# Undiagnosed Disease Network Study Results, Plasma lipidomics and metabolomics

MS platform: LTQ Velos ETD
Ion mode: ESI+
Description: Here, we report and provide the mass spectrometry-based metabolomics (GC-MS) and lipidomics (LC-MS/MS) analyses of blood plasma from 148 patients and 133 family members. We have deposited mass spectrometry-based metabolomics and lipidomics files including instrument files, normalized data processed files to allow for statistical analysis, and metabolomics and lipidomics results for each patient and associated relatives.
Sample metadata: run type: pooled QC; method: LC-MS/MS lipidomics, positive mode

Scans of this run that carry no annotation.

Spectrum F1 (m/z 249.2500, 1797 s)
  (118.1047 28.2)
  (132.1218 100.0)
  (189.0381 2.5)
  (203.2180 2.3)
  (231.1115 11.7)

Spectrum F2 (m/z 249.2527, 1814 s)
  (118.1499 29.4)
  (132.1203 100.0)
  (189.1308 2.3)
  (203.2037 2.4)
  (231.1436 10.8)

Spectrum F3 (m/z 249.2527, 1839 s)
  (118.1286 28.6)
  (132.1491 100.0)
  (189.1735 3.1)
  (191.1318 2.3)
  (203.1284 2.5)
  (231.1550 11.4)

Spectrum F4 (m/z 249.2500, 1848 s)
  (118.0987 26.8)
  (132.0929 100.0)
  (189.1067 2.4)
  (231.1275 10.8)

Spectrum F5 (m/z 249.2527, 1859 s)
  (118.1265 29.1)
  (132.0878 100.0)
  (189.1949 2.5)
  (203.1420 2.2)
  (207.0756 2.6)
  (231.1228 10.7)

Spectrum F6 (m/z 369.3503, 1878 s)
  (135.1159 8.7)
  (147.1261 7.6)
  (149.1143 7.3)
  (161.1620 11.8)
  (163.1175 3.4)
  (175.1258 8.4)
  (179.1447 3.6)
  (189.2033 9.3)
  (203.1667 10.9)
  (205.1747 4.1)
  (215.1709 8.6)
  (217.1726 5.1)
  (219.1828 7.0)
  (229.1310 5.9)
  (233.2445 12.7)
  (243.1921 18.7)
  (247.2279 4.4)
  (257.2386 12.2)
  (259.2431 10.8)
  (273.2897 7.9)
  (285.3016 3.5)
  (287.1790 12.7)
  (295.1867 3.7)
  (309.1621 7.1)
  (313.3080 4.0)
  (327.1750 4.0)
  (351.1534 10.5)
  (369.3543 100.0)

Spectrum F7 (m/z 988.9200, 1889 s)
  (575.5568 20.1)
  (603.5901 96.3)
  (631.7301 6.1)
  (659.6653 5.1)
  (687.6803 48.6)
  (689.7342 100.0)
  (691.7408 62.9)
  (715.7614 19.5)
  (717.8994 4.2)
  (954.0779 2.4)
  (971.3575 3.1)
  (972.0298 15.8)

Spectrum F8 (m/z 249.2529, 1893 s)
  (118.1406 27.7)
  (132.1338 100.0)
  (207.1406 2.1)
  (231.1348 9.4)

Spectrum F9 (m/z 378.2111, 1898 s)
  (97.0639 78.5)
  (99.0440 74.9)
  (115.0766 42.2)
  (123.0806 62.2)
  (126.8538 38.9)
  (142.1001 66.4)
  (180.0098 37.9)
  (201.7710 45.4)
  (248.0940 41.0)
  (294.0640 40.6)
  (317.1407 48.2)
  (322.7916 42.1)
  (360.1073 46.6)
  (360.2136 100.0)
  (360.2635 75.9)

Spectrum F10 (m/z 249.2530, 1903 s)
  (118.1485 29.2)
  (132.1422 100.0)
  (189.2092 3.2)
  (203.2289 2.3)
  (207.1891 2.7)
  (231.1674 11.0)

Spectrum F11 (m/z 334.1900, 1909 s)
  (99.0905 10.8)
  (101.0954 8.6)
  (115.0994 15.0)
  (123.1628 10.9)
  (131.1744 7.0)
  (148.9542 10.0)
  (155.1230 9.7)
  (157.1530 12.6)
  (167.1617 11.1)
  (169.1123 8.9)
  (171.0909 16.4)
  (215.1223 61.3)
  (222.1709 9.0)
  (247.2545 10.1)
  (249.2267 11.8)
  (259.3139 7.0)
  (271.1977 8.7)
  (272.2079 9.8)
  (274.1084 34.5)
  (275.0340 10.4)
  (276.1521 14.0)
  (288.1908 12.5)
  (290.2180 6.5)
  (292.2899 7.2)
  (298.1976 10.7)
  (299.2168 6.8)
  (316.2141 100.0)
  (317.2384 60.4)

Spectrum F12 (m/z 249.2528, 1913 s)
  (118.0953 29.7)
  (132.1216 100.0)
  (189.1985 2.9)
  (203.1616 2.2)
  (231.1811 11.9)

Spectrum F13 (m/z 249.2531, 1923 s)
  (118.1585 33.4)
  (132.1500 100.0)
  (203.2095 2.5)
  (231.1995 10.2)

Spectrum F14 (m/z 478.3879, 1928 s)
  (347.2762 6.1)
  (348.3018 5.8)
  (349.2414 6.0)
  (365.3092 9.8)
  (377.2786 14.2)
  (391.3627 11.6)
  (393.1683 11.6)
  (397.2314 5.7)
  (404.3401 7.0)
  (405.2937 5.7)
  (415.1611 10.8)
  (416.4168 6.7)
  (418.4453 25.7)
  (419.3301 38.9)
  (420.2388 14.4)
  (421.1825 15.1)
  (432.5135 6.8)
  (433.3325 9.3)
  (434.3595 9.0)
  (435.3127 8.0)
  (436.3199 5.9)
  (442.2729 9.6)
  (443.3004 14.6)
  (448.9325 6.0)
  (450.1068 6.3)
  (460.3306 97.4)
  (461.2872 100.0)
  (469.6985 6.6)

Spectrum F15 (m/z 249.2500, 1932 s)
  (118.1347 31.6)
  (132.1137 100.0)
  (203.2416 3.4)
  (231.1406 12.3)

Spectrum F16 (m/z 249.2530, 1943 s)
  (118.1028 28.9)
  (132.1476 100.0)
  (203.2368 2.0)
  (231.1997 12.1)

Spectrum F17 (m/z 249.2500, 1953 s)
  (118.1416 30.8)
  (132.0760 100.0)
  (207.1225 2.5)
  (231.0540 10.1)
  (231.9505 2.3)

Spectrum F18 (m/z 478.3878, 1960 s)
  (293.1876 2.9)
  (309.1797 2.7)
  (347.2190 2.9)
  (348.3022 3.7)
  (365.2769 3.8)
  (390.2821 3.0)
  (391.2520 5.8)
  (393.2072 4.0)
  (396.7516 3.1)
  (407.2651 3.9)
  (414.6647 2.8)
  (415.3522 3.0)
  (416.3872 2.6)
  (417.4687 5.3)
  (418.2575 9.7)
  (419.2602 13.9)
  (420.2935 6.0)
  (421.2315 8.6)
  (434.2639 3.9)
  (435.1943 5.7)
  (436.1475 2.9)
  (437.2975 2.3)
  (442.3772 5.2)
  (443.2501 8.7)
  (460.3907 23.5)
  (461.3872 39.5)
  (469.7401 5.3)
  (478.3815 100.0)

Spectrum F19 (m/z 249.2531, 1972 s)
  (118.1146 30.8)
  (132.1042 100.0)
  (189.0887 2.2)
  (203.2483 2.4)
  (207.1128 2.0)
  (231.1441 10.8)

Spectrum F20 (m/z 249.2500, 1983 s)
  (118.1281 29.0)
  (132.1221 100.0)
  (191.1362 2.2)
  (207.0839 2.0)
  (231.1907 10.2)

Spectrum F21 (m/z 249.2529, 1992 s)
  (118.1532 31.7)
  (132.1349 100.0)
  (189.1470 2.3)
  (207.1584 2.1)
  (231.1347 9.8)

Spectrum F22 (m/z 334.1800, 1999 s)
  (97.0707 6.8)
  (101.0657 17.0)
  (105.0545 10.0)
  (113.1111 14.2)
  (151.1493 5.6)
  (164.1294 8.9)
  (167.1235 6.6)
  (169.1269 14.7)
  (171.2219 13.7)
  (187.1910 6.4)
  (203.2413 13.7)
  (215.1391 31.0)
  (220.2085 6.0)
  (229.1546 9.7)
  (249.1150 8.1)
  (257.2191 6.4)
  (272.2126 5.3)
  (274.2442 22.3)
  (275.0556 16.4)
  (276.0363 24.2)
  (277.0903 5.6)
  (288.2291 7.4)
  (290.1663 7.5)
  (298.3424 12.1)
  (299.1629 14.3)
  (306.2862 7.1)
  (316.2603 100.0)
  (317.1888 61.8)

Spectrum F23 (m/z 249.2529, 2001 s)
  (118.1570 27.8)
  (132.1098 100.0)
  (189.1662 3.5)
  (231.1298 11.9)

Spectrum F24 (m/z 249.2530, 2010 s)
  (118.1282 29.1)
  (132.1298 100.0)
  (189.1219 2.2)
  (231.1328 10.8)

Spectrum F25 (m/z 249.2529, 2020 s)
  (118.1003 26.9)
  (132.1054 100.0)
  (191.1948 2.3)
  (203.2210 2.2)
  (205.0944 2.2)
  (207.2232 2.2)
  (231.2040 10.8)

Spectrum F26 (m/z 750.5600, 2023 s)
  (387.4226 14.0)
  (466.3392 12.1)
  (493.5135 12.4)
  (578.5412 15.2)
  (590.4868 12.4)
  (604.4311 14.9)
  (620.4789 26.0)
  (626.6766 19.5)
  (651.0457 13.7)
  (652.5781 12.1)
  (662.4385 21.6)
  (663.4976 16.2)
  (665.3315 45.8)
  (666.3749 11.6)
  (669.1077 11.8)
  (676.5453 11.8)
  (689.6273 31.4)
  (690.5251 68.8)
  (691.5606 13.2)
  (692.3924 26.4)
  (693.2003 17.0)
  (706.5762 11.6)
  (714.3225 14.2)
  (715.6163 42.2)
  (731.6818 28.6)
  (732.6471 100.0)
  (733.5251 65.7)
  (741.9805 14.8)

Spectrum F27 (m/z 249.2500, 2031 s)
  (118.0957 31.0)
  (132.1352 100.0)
  (189.0786 3.2)
  (221.1667 2.2)
  (231.1670 10.4)

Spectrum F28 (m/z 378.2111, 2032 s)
  (93.0483 36.0)
  (93.0514 33.1)
  (99.0438 53.3)
  (100.9856 37.7)
  (123.0805 100.0)
  (159.9012 38.3)
  (162.8976 43.0)
  (169.8837 42.4)
  (196.0533 41.9)
  (232.9932 37.1)
  (290.2509 55.7)
  (293.7005 38.5)
  (305.2865 36.7)
  (320.1924 38.1)
  (360.1146 56.8)
  (360.1858 73.0)
  (360.2809 94.7)
  (373.1992 40.0)

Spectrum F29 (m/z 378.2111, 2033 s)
  (97.0853 10.3)
  (99.0902 11.0)
  (113.0874 10.3)
  (115.1484 13.0)
  (141.1351 11.2)
  (155.1454 4.5)
  (157.1672 6.7)
  (164.2130 5.7)
  (195.1692 12.9)
  (248.1340 12.4)
  (269.2506 4.8)
  (290.2335 10.2)
  (293.0272 19.2)
  (304.1821 6.5)
  (315.1466 7.1)
  (317.2874 13.5)
  (318.1602 29.3)
  (319.1024 18.0)
  (320.1449 15.4)
  (321.1871 7.2)
  (332.2571 8.7)
  (334.2492 6.8)
  (335.3420 5.2)
  (336.3187 7.9)
  (342.3513 9.0)
  (343.2972 16.8)
  (360.3032 100.0)
  (361.3141 53.7)

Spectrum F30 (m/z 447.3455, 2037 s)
  (85.0697 30.5)
  (99.0670 27.4)
  (123.1226 5.0)
  (141.0851 91.2)
  (142.1142 50.9)
  (149.1594 4.8)
  (169.0936 4.1)
  (289.1257 63.6)
  (290.1407 100.0)
  (307.1485 18.5)
  (308.1604 31.0)
  (318.2395 5.8)
  (327.2310 2.6)
  (363.1389 4.0)
  (371.2131 2.7)
  (388.1904 8.9)
  (389.2136 2.9)
  (390.2144 5.3)
  (391.2426 4.1)
  (403.2876 4.0)
  (405.1634 2.6)
  (412.3236 4.6)
  (413.2060 9.5)
  (430.2718 26.4)
  (431.2074 24.5)
  (432.0354 3.8)
  (439.7455 3.6)
  (447.3507 84.2)

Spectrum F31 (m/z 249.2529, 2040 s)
  (118.1234 29.1)
  (132.1615 100.0)
  (203.1736 2.1)
  (205.0565 2.1)
  (207.1864 3.0)
  (231.1640 10.8)
